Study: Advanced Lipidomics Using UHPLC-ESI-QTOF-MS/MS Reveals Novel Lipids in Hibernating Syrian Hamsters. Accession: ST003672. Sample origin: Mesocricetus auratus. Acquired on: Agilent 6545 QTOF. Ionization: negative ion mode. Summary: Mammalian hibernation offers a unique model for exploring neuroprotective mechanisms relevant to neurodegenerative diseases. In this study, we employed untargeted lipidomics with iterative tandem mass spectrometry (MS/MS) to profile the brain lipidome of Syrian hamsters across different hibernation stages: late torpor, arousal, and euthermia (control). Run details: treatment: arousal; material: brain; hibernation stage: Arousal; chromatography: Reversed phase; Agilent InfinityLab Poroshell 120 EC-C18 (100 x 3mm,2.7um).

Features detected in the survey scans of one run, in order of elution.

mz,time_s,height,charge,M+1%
152.035,56,1.9e3,-,-
368.092,56,7.5e2,-,-
311.222,57,9.3e2,-,-
317.081,57,8.0e2,-,-
173.104,57,1.2e3,-,-
359.222,58,1.1e3,1,30
131.082,58,6.9e2,-,-
297.047,58,1.8e3,-,-
247.043,58,1.3e3,-,-
401.240,58,9.5e2,-,-
242.176,58,9.0e2,-,-
241.180,58,8.3e2,-,-
277.181,59,3.3e3,1,25
311.083,59,1.0e3,-,-
313.237,59,8.8e2,-,-
298.931,59,8.6e2,-,-
166.050,59,8.4e2,-,-
249.149,59,4.3e3,1,16
317.139,60,1.3e3,-,-
335.222,60,9.9e2,-,-
337.236,60,7.2e2,-,-
174.953,60,6.9e2,-,-
197.060,61,8.6e2,-,-
410.111,61,7.2e2,-,-
290.139,61,6.7e2,-,-
514.324,62,1.2e3,-,-
240.060,62,1.0e3,-,-
145.098,62,1.0e3,-,-
191.108,62,8.4e2,-,-
177.092,62,7.8e2,-,-
239.060,62,4.2e3,-,-
179.056,62,1.3e3,-,-
154.062,64,2.7e3,-,-
193.087,64,1.3e3,-,-
329.046,65,3.0e3,1,20
269.212,65,1.3e3,-,-
236.015,66,7.8e2,-,-
178.973,66,7.4e2,-,-
271.227,67,1.1e3,-,-
171.139,67,3.1e3,1,13
